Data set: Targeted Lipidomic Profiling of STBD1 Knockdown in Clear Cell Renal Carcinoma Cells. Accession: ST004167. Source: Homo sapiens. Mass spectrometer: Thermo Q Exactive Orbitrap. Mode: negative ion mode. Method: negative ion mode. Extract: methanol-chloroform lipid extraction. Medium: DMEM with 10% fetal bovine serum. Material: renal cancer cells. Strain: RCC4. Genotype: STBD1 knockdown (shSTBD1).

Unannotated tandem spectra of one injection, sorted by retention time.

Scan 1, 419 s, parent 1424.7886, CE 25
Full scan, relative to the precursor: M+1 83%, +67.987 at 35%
86.8091[194];97.4768[999];290.0890[409];312.0706[292];543.6640[204]

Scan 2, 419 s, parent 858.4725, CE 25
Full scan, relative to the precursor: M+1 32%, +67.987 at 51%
112.9843[999];180.9738[66];252.2314[68];575.1387[74];812.0521[83]

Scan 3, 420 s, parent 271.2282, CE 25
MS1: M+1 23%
104.3171[100];109.6987[96];162.6207[106];220.2461[95];271.2278[999]

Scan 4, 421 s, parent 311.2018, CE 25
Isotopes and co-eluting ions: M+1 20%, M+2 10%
82.8940[57];124.9828[51];146.9597[103];149.0964[174];174.9553[999];
232.2325[62];311.1994[793]

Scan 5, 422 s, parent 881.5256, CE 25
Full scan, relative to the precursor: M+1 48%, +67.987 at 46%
112.9844[999];180.9728[87];281.2495[45];489.6987[49];685.5311[83];
772.0491[56]

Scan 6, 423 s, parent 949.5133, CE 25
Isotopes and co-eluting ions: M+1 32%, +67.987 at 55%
112.9844[999];160.1454[56];199.2422[53];321.9301[61];516.5500[67];
530.0514[61];843.9063[71];935.6112[69]

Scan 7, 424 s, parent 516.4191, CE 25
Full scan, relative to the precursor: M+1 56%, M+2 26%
87.0191[819];93.9991[865];123.0455[957];230.8882[999];340.9979[832];
368.2713[992]

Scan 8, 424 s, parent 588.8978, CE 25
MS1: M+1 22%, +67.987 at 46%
94.0562[342];104.0471[322];112.9841[999];123.0044[441];207.1097[374];
248.9592[473]

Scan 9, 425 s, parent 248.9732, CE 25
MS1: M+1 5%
112.9844[15];248.9732[999]

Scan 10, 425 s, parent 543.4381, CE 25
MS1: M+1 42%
284.7949[999];362.0701[842];411.0480[826];511.1584[844];520.2707[911]

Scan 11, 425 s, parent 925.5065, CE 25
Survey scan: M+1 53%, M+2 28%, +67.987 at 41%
84.0390[85];141.0267[74];223.0003[110];241.0128[103];255.2324[210];
299.2233[76];303.2334[342];391.2252[193];553.2807[112];584.2891[88];
692.5142[79];857.5190[999]

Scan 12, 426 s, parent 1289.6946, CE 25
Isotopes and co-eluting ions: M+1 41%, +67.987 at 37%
112.9842[549];136.0246[384];212.7550[413];266.9986[454];290.0876[999];
481.5789[429];679.2374[471];1153.7140[647];1197.6770[550]
